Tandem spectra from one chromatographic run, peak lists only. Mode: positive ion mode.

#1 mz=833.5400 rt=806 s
298.9831 = 100
327.1974 = 36
489.0846 = 85
533.1852 = 50
581.1467 = 30
607.2883 = 55
625.3568 = 35
689.4081 = 89
815.4828 = 76
816.5464 = 44

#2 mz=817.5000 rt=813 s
282.9593 = 100
535.4728 = 30
557.4526 = 27
575.4926 = 5

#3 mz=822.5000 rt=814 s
270.1650 = 4
325.1109 = 7
368.1215 = 23
382.0961 = 10
386.1020 = 15
586.3124 = 100
604.3535 = 49
765.5382 = 5
766.5291 = 35
822.5027 = 99

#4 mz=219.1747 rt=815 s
121.1422 = 10
158.2041 = 6
161.2052 = 28
163.1530 = 16
173.2032 = 14
178.1114 = 6
191.1719 = 33
201.1757 = 100
202.1945 = 19
203.2565 = 49

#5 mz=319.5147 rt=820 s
191.1244 = 21
257.2301 = 22
259.1396 = 26
261.1165 = 38
263.0951 = 37
283.2441 = 22
284.1291 = 22
301.1817 = 100
302.1766 = 67
303.2174 = 27

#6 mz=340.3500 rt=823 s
305.3416 = 10
321.6732 = 7
322.3736 = 100
323.3195 = 20
340.3509 = 28

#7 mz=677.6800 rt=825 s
338.3936 = 54
339.3543 = 100
340.3545 = 53

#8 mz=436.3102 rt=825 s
98.9754 = 5
376.2895 = 100
394.3000 = 18
436.3110 = 61

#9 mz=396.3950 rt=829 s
157.9912 = 31
160.0066 = 63
172.0069 = 96
174.0222 = 44
186.0226 = 100
200.0379 = 42
242.0853 = 29
256.1013 = 28
360.3097 = 36
378.3224 = 47

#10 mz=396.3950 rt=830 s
256.1497 = 28
292.9675 = 32
298.1259 = 53
312.1632 = 36
336.4005 = 36
337.1776 = 27
354.4093 = 28
360.2731 = 35
378.2675 = 100
379.2667 = 83

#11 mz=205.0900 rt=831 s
121.1489 = 32
135.0550 = 52
145.1735 = 10
147.0468 = 6
149.1093 = 100
161.1321 = 6
163.1539 = 24
163.9371 = 9
177.1288 = 19
187.2171 = 29

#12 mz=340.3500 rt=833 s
305.3091 = 51
322.3459 = 22
323.2992 = 100
340.3512 = 35

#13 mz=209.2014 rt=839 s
135.0772 = 5
149.0600 = 46
151.1128 = 12
152.1839 = 15
163.1773 = 11
167.1236 = 31
181.1895 = 6
182.2006 = 51
191.0843 = 100
192.2238 = 14

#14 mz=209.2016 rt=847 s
135.0968 = 7
139.0105 = 26
149.0509 = 53
151.1365 = 15
152.1709 = 26
153.0952 = 17
163.2116 = 7
167.1569 = 46
191.1080 = 100
192.1495 = 14

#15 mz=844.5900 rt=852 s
624.3959 = 14
625.3840 = 22
626.4189 = 41
743.4161 = 14
760.3476 = 15
784.4698 = 18
786.1349 = 33
787.7112 = 30
788.4635 = 100
826.6870 = 44

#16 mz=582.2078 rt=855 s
237.0964 = 35
311.0935 = 5
371.1020 = 8
532.5300 = 11
533.1554 = 100

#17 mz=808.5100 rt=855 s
152.0070 = 7
219.1748 = 4
220.1781 = 3
241.1566 = 4
370.1746 = 16
371.1777 = 15
372.1801 = 5
589.3450 = 11
590.3478 = 9
808.5154 = 100

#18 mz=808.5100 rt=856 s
241.1179 = 6
242.1213 = 5
370.1416 = 39
371.1555 = 39
372.1456 = 13
588.3547 = 32
589.3809 = 100
590.3469 = 70

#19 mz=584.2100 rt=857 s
237.0800 = 100
238.0806 = 33
239.0766 = 56
311.0990 = 5
313.0959 = 6

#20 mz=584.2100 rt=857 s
237.1234 = 15
238.0907 = 6
239.0744 = 10
373.1173 = 4
534.3462 = 9
535.1945 = 100

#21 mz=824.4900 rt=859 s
604.5344 = 14
605.4003 = 43
606.3251 = 100
739.4124 = 11
763.9829 = 9
766.5317 = 16
767.5281 = 16
768.6785 = 21
806.6496 = 16
807.7025 = 15

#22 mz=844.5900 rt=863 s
759.2742 = 30
760.1793 = 16
782.2042 = 7
784.6369 = 9
785.4818 = 7
788.4689 = 9
800.6342 = 10
826.5822 = 10
827.4848 = 8
844.5868 = 100

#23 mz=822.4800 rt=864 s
370.2703 = 6
386.2004 = 16
604.4469 = 100
676.5574 = 6
766.6244 = 49
778.1625 = 6
786.3755 = 6
794.6090 = 17
804.7275 = 9
805.6746 = 8

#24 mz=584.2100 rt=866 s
237.0799 = 100
238.0805 = 31
239.0763 = 52
311.0985 = 5
313.0970 = 6

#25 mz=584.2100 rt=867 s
237.0354 = 17
238.0855 = 8
239.0524 = 12
373.1623 = 4
534.1795 = 6
535.1257 = 100
567.4088 = 6

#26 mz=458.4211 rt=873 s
156.1520 = 7
174.1671 = 60
325.3203 = 100
440.4521 = 11
441.3126 = 5

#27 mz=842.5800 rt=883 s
479.2457 = 100
480.2438 = 74
533.3099 = 41
757.0984 = 84
757.9307 = 44
782.2897 = 46
785.2995 = 28
812.5905 = 28
824.4159 = 74
825.3206 = 30

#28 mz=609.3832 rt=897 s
91.0059 = 5
135.0809 = 23
210.0577 = 5
240.1491 = 5
262.8521 = 5
307.1101 = 29
355.0708 = 12
356.7016 = 5
363.1726 = 100
419.2346 = 21

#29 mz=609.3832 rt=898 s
419.2743 = 98
475.3333 = 100
548.8796 = 33
549.5164 = 70
551.4063 = 36
553.4472 = 52
565.1729 = 35
590.8603 = 53
591.5032 = 66
592.4207 = 55

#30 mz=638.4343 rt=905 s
548.5259 = 21
553.1207 = 23
563.7985 = 13
578.2492 = 14
580.1249 = 15
581.3618 = 13
582.2418 = 100
620.2516 = 23
621.3377 = 14
629.7020 = 97

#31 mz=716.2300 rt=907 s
223.0649 = 12
237.0799 = 45
281.0519 = 18
285.0104 = 11
299.0624 = 13
341.0186 = 36
355.0706 = 100
359.0294 = 27
371.1026 = 12
429.0891 = 28

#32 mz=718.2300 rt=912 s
373.0441 = 12
429.1514 = 18
430.1052 = 13
431.0640 = 32
445.0471 = 13
447.1348 = 20
669.0454 = 100
683.1551 = 48
700.3095 = 17
701.4434 = 15

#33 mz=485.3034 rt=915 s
123.0421 = 55
164.9208 = 62
181.0836 = 64
195.1001 = 82
209.0780 = 51
223.0951 = 71
255.1217 = 48
256.2628 = 81
353.1917 = 100
425.1822 = 57

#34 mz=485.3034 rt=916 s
353.2123 = 7
355.2296 = 6
359.1653 = 10
397.2390 = 6
425.1451 = 16
427.2398 = 13
467.3596 = 28
468.3721 = 7
476.3222 = 5
485.3013 = 100

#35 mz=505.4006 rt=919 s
235.2057 = 13
329.2276 = 10
420.0898 = 10
446.0539 = 15
447.2233 = 16
469.4734 = 23
487.4034 = 72
488.3516 = 100
496.8362 = 66
497.4483 = 25

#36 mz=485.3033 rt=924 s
123.0415 = 53
164.9214 = 100
181.0827 = 53
195.0998 = 73
223.0943 = 56
251.1286 = 46
256.2637 = 62
329.1721 = 49
344.1924 = 47
353.1926 = 59

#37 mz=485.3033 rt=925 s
353.1341 = 15
355.1552 = 16
359.1524 = 20
397.2499 = 19
425.2121 = 60
426.1814 = 16
427.3301 = 32
449.2365 = 15
467.2110 = 100
468.3554 = 29

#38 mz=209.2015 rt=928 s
139.1200 = 26
149.0480 = 47
153.1461 = 11
167.1465 = 41
182.2000 = 36
191.0525 = 100
192.0746 = 14

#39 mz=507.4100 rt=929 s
115.9714 = 11
173.9504 = 33
240.9360 = 25
243.0158 = 21
253.0377 = 11
357.1472 = 33
424.9873 = 17
464.4469 = 33
488.9501 = 100
489.9481 = 22

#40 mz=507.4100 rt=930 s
253.0630 = 14
447.1734 = 59
448.3419 = 43
449.1166 = 31
464.3756 = 58
465.1057 = 14
471.3120 = 33
489.3219 = 100
490.2587 = 47
498.6518 = 22

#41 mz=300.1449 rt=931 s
211.1855 = 5
212.0916 = 8
215.2052 = 7
240.9290 = 6
242.1589 = 5
243.0855 = 5
254.2101 = 16
259.2729 = 10
282.1154 = 49
283.1488 = 100

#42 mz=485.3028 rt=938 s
123.0420 = 62
164.9209 = 60
181.0833 = 59
195.0995 = 37
256.2633 = 30
329.1729 = 73
330.1752 = 100
344.1919 = 73
353.1952 = 48
425.1770 = 40

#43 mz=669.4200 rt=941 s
311.2129 = 14
323.2975 = 16
539.3044 = 29
606.1983 = 27
609.1784 = 19
611.2996 = 100
612.5773 = 13
650.9127 = 12
651.5643 = 34
652.4595 = 21

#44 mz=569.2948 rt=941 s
401.1075 = 22
457.1703 = 100
513.2330 = 11

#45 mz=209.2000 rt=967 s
139.1716 = 29
149.0351 = 49
150.9956 = 6
152.1503 = 23
153.1737 = 7
163.1323 = 7
166.9561 = 35
181.1158 = 6
182.1903 = 52
191.1121 = 100

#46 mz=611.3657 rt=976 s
499.0398 = 4
499.7577 = 52
555.2532 = 98
555.8990 = 100

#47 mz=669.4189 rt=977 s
611.4177 = 100

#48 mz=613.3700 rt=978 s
444.1818 = 7
445.1847 = 9
499.2422 = 5
500.2445 = 45
501.2478 = 100
556.3077 = 5
557.3102 = 26

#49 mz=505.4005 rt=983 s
421.0399 = 25
445.1140 = 22
447.2648 = 17
461.0972 = 8
469.3418 = 8
487.3205 = 71
488.3156 = 33
496.8027 = 66
497.4447 = 39
505.3949 = 100

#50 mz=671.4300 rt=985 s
521.1018 = 9
541.2458 = 9
559.4098 = 10
583.3083 = 10
586.0877 = 9
611.3559 = 36
612.4305 = 100
613.4450 = 49
653.2922 = 34
654.4661 = 14

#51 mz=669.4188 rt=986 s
249.1702 = 15
309.0474 = 12
425.1761 = 17
569.2768 = 18
571.5251 = 13
609.4786 = 21
611.4344 = 100
623.5450 = 19
625.4207 = 24
651.4411 = 14

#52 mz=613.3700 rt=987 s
445.1848 = 5
499.2410 = 5
500.2441 = 48
501.2475 = 100
556.3073 = 11
557.3095 = 55
613.3735 = 10

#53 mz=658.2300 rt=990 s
163.0608 = 8
237.0799 = 100
238.0805 = 31
239.0764 = 42
311.0990 = 5
313.0966 = 4

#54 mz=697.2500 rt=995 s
583.3198 = 23
599.6179 = 25
612.0607 = 37
637.3035 = 45
638.5304 = 42
639.5104 = 29
653.1697 = 27
678.8091 = 34
679.5450 = 100
680.4519 = 41

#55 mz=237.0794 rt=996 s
104.1182 = 31
138.1615 = 12
152.1702 = 8
153.1554 = 9
172.0630 = 9
177.1208 = 10
179.0296 = 23
195.2227 = 11
219.1129 = 100
220.1318 = 14

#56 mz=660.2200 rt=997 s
163.0611 = 6
165.0572 = 4
237.0800 = 93
238.0805 = 52
239.0764 = 100
240.0776 = 21
241.0724 = 14
313.0965 = 6

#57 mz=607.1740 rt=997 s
149.0453 = 19
163.0609 = 100
181.0715 = 17
221.0846 = 9
225.0435 = 16
237.0800 = 57
281.0516 = 29
299.0621 = 16
311.0987 = 21
495.2672 = 13

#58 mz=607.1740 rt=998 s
149.0623 = 7
163.0232 = 79
237.0559 = 100
311.0645 = 73
385.0569 = 88
547.0573 = 19
548.6299 = 7
551.2835 = 55
588.7578 = 9
589.4561 = 21

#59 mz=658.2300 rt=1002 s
133.0859 = 6
163.0601 = 6
237.0799 = 100
238.0804 = 31
239.0761 = 45
311.0984 = 5
313.0966 = 5

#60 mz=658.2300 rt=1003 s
237.1056 = 6
609.1599 = 100
640.5438 = 5
641.5071 = 17

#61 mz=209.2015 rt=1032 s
124.0888 = 7
139.0464 = 34
149.0263 = 58
151.0818 = 11
152.1802 = 36
153.1781 = 10
167.0736 = 32
182.2079 = 63
191.1083 = 100
192.2483 = 13

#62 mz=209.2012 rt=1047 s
100.1372 = 19
124.1149 = 12
139.1381 = 27
149.0681 = 54
151.1369 = 8
152.1246 = 18
153.1403 = 7
166.1669 = 10
167.1703 = 45
191.1402 = 100

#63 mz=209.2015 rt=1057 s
124.0755 = 12
139.0808 = 30
149.0600 = 53
151.1683 = 8
152.1585 = 34
153.1592 = 10
166.9552 = 44
191.0830 = 100
192.0917 = 23
209.2036 = 72

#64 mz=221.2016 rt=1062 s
113.0842 = 18
137.0279 = 19
151.1861 = 14
161.0840 = 30
164.9975 = 26
175.1914 = 35
179.1498 = 27
193.1376 = 14
203.1908 = 100
204.1476 = 41

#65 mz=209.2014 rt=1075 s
149.0426 = 47
152.1438 = 31
153.1964 = 10
166.2033 = 4
167.1357 = 39
173.1781 = 5
181.2263 = 4
182.2242 = 55
191.1140 = 100
192.1590 = 11

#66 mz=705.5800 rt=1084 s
184.0736 = 100
185.0772 = 26
186.0780 = 10

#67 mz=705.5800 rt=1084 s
184.0704 = 100
185.0477 = 32
186.0473 = 11
687.5739 = 12

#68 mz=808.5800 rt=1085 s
184.0298 = 100
185.0075 = 24
186.0932 = 8
726.4757 = 11

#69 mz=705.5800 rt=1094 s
184.0736 = 100
185.0772 = 26
186.0780 = 12

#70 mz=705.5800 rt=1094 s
184.0349 = 100
185.0671 = 28
186.0867 = 10
687.6443 = 12

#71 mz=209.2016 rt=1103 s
100.1013 = 13
124.0493 = 13
139.0910 = 33
149.0836 = 64
151.1345 = 9
152.1541 = 39
167.1798 = 43
182.2016 = 60
191.0740 = 100
192.1476 = 30

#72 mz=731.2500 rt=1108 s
184.0739 = 100
185.0775 = 14
237.0802 = 52
238.0808 = 19

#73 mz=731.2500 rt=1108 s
184.0697 = 17
237.1048 = 8
681.3426 = 15
682.2228 = 100

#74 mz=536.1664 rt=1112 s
147.0661 = 16
149.0453 = 48
221.0850 = 14
223.0644 = 10
281.0521 = 100
299.0625 = 62
326.9668 = 15
341.0189 = 15
344.9775 = 17
415.0381 = 40

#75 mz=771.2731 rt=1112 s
162.9562 = 100
184.0739 = 43
549.4865 = 10
550.4940 = 4
711.4346 = 28
712.4386 = 19

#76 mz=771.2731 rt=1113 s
711.5007 = 100
712.4886 = 56

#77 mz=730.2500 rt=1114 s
184.0584 = 15
237.0601 = 10
681.1782 = 100

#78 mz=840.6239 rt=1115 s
526.3488 = 11
655.6118 = 100
755.5255 = 86
780.5980 = 6
781.4670 = 11
782.5709 = 35

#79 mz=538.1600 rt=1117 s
147.0661 = 28
149.0452 = 81
151.0420 = 28
281.0520 = 90
282.0523 = 40
283.0491 = 100
299.0625 = 52
301.0599 = 66
346.9754 = 27
417.0359 = 78

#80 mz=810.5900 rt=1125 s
184.0754 = 100
185.0298 = 26
186.0648 = 10
793.6008 = 7

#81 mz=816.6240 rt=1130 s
478.4542 = 19
502.4616 = 43
631.6601 = 39
675.4833 = 50
757.6077 = 17
758.6023 = 100
780.5687 = 31
781.5991 = 13
798.6047 = 25
799.6519 = 92

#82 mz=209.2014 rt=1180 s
135.1257 = 5
139.1176 = 43
149.0132 = 78
152.1537 = 36
166.2173 = 9
167.0627 = 48
167.9943 = 5
181.0845 = 4
191.1302 = 100
192.2386 = 25

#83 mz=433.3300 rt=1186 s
99.0899 = 18
141.1126 = 84
149.0770 = 22
275.1738 = 98
289.1256 = 100
293.2003 = 23
307.1748 = 22
320.9525 = 14
415.2994 = 23
416.2234 = 19

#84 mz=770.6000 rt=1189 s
184.0707 = 100
185.0362 = 23
186.0515 = 8

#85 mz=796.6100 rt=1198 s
184.0444 = 100
185.0156 = 26
186.0134 = 8
518.2943 = 7
540.2202 = 6
756.6297 = 6
796.6124 = 63

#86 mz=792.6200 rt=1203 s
184.0271 = 20
478.4112 = 44
479.4422 = 10
651.5944 = 100
664.1907 = 41
733.5172 = 18
734.7588 = 33
756.7527 = 6
757.6459 = 6
774.5840 = 36

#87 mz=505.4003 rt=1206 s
97.0651 = 80
133.0855 = 68
133.9200 = 62
181.0264 = 73
187.8387 = 62
265.8358 = 66
324.8808 = 100
415.6576 = 57
448.2479 = 63

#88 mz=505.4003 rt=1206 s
445.4041 = 8
446.2639 = 5
447.2626 = 8
469.4874 = 5
470.3226 = 5
487.4598 = 16
488.3733 = 17
496.7806 = 47
497.4657 = 16
505.3965 = 100

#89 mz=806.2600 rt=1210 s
237.0799 = 100
238.0805 = 27
239.0763 = 29
311.0982 = 6

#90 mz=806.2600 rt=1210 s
237.0749 = 10
756.3865 = 12
757.2877 = 100

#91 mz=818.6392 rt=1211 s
478.4670 = 7
504.3939 = 9
677.5024 = 4
758.6735 = 4
759.7332 = 11
760.6843 = 100
782.7256 = 5
801.6850 = 5
818.6337 = 12

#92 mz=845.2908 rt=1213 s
478.3778 = 67
479.3503 = 33
504.3950 = 100
505.4646 = 37
588.3994 = 33
760.6841 = 66
774.7302 = 32
784.0388 = 17
784.6863 = 86
785.6207 = 70

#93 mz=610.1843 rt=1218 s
149.0453 = 14
221.0850 = 32
239.0957 = 8
266.9998 = 12
281.0520 = 21
285.0106 = 20
299.0624 = 12
355.0708 = 100
400.9855 = 16
415.0380 = 11

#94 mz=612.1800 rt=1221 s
149.0453 = 24
221.0849 = 40
223.0815 = 17
281.0519 = 19
285.0105 = 23
287.0076 = 20
355.0706 = 60
356.0714 = 34
357.0687 = 100
402.9836 = 22

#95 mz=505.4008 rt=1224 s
163.0162 = 57
231.1103 = 19
263.7675 = 20
269.1213 = 19
400.7028 = 21
414.8610 = 24
445.2712 = 38
446.2752 = 100

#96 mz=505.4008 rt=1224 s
331.3918 = 14
364.3527 = 25
417.3494 = 22
445.3095 = 31
446.2572 = 32
447.3130 = 90
487.5052 = 100
488.4543 = 62
496.8782 = 95
497.5591 = 29

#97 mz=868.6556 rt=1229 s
146.9820 = 99
343.1942 = 32
504.3454 = 80
506.3617 = 33
526.3307 = 100
599.5140 = 30
600.5031 = 50
603.5361 = 46
724.4995 = 31
800.3147 = 26

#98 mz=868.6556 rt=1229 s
504.3707 = 7
526.4213 = 12
783.6841 = 39
808.6107 = 25
809.4899 = 18
810.5799 = 100
832.6175 = 6
833.6618 = 6
851.6202 = 5

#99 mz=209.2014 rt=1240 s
100.1164 = 18
124.1338 = 12
139.1628 = 47
149.0161 = 63
152.1222 = 46
153.1967 = 18
167.0596 = 59
182.1983 = 84
191.0688 = 100
192.2162 = 31

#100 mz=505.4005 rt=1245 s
207.0842 = 5
445.2914 = 19
447.4471 = 55
449.4793 = 14
461.4001 = 6
469.3558 = 9
487.3929 = 42
488.3751 = 47
497.0833 = 89
505.4072 = 100

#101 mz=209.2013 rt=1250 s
100.0844 = 16
124.1197 = 14
139.1529 = 32
149.0306 = 61
151.1568 = 9
152.1262 = 35
153.1113 = 11
167.0418 = 41
182.2272 = 70
191.0597 = 100

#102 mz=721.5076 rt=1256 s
439.4037 = 31
501.3644 = 32
519.4905 = 33
588.5081 = 36
644.4350 = 38
661.4519 = 37
663.5206 = 52
678.5673 = 100
703.9319 = 46
712.9759 = 41

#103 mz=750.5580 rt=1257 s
184.0737 = 100
185.0772 = 26
186.0781 = 10

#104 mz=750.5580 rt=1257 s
184.0535 = 100
185.0554 = 21
186.0535 = 8
364.2240 = 7
496.4429 = 6
625.5096 = 21
626.6584 = 24
663.4372 = 26
732.8018 = 6
750.5543 = 85

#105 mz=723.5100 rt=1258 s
291.2505 = 4
599.5937 = 24
608.4139 = 4
663.6011 = 51
664.5333 = 100
665.4702 = 4
704.8416 = 8
705.5849 = 34
706.5280 = 31

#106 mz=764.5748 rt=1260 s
102.1278 = 100

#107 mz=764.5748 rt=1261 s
184.1919 = 23
378.3621 = 35
663.5831 = 100
704.3874 = 27
721.5572 = 15
745.8801 = 15
746.6063 = 49
747.5516 = 38
748.6168 = 21
755.8168 = 14

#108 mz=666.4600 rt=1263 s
441.2110 = 12
442.2131 = 10
496.2708 = 30
497.2733 = 100
498.2763 = 94
552.3345 = 11
553.3360 = 54
554.3383 = 88
609.3994 = 9
610.4023 = 29

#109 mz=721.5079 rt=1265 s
184.1487 = 100
185.2036 = 45
186.1548 = 10
211.0989 = 10
480.5316 = 11
591.4797 = 12
663.4323 = 11
685.8237 = 15
703.5477 = 21
712.9050 = 22

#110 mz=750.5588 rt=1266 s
140.1524 = 5
184.0738 = 100
185.0779 = 19
186.0808 = 6
186.1887 = 4
380.9984 = 4
552.3041 = 5
674.7852 = 4

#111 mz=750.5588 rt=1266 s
184.1130 = 100
607.9074 = 13
609.5704 = 16
625.5073 = 13
626.6629 = 40
663.5504 = 42
664.9073 = 13
707.6382 = 25
732.4924 = 25
733.4601 = 18

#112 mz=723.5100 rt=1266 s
599.6226 = 17
625.5728 = 9
633.6459 = 6
663.4688 = 41
664.5180 = 100
665.5831 = 11
704.9216 = 18
705.6757 = 51
706.6706 = 47
723.5060 = 75

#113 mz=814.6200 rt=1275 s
184.0754 = 100
185.0164 = 27
186.0406 = 9

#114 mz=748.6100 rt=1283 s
184.0671 = 100
185.0166 = 17
748.6164 = 4

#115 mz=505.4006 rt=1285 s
364.3092 = 12
371.0373 = 10
416.9026 = 15
445.1878 = 16
446.3934 = 13
447.1945 = 24
470.1563 = 12
487.3385 = 74
488.3339 = 32
497.1333 = 100

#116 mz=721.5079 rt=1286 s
184.0428 = 100
185.0989 = 11
661.4414 = 9
663.2984 = 6
703.1620 = 8
703.9468 = 8

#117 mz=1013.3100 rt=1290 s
281.0233 = 11
355.0414 = 20
356.0063 = 13
371.0739 = 9
429.0497 = 41
430.0278 = 29
503.0446 = 28
504.0751 = 30
964.0959 = 100
978.3032 = 19

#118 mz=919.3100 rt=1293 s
492.5618 = 21
769.6790 = 19
818.7238 = 73
833.7415 = 28
834.7404 = 100
858.5441 = 24
859.5099 = 34
860.7684 = 42
861.7321 = 22
901.7036 = 35

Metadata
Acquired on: LTQ Velos ETD
Method: LC-MS/MS lipidomics, positive mode
Run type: pooled QC
Dataset: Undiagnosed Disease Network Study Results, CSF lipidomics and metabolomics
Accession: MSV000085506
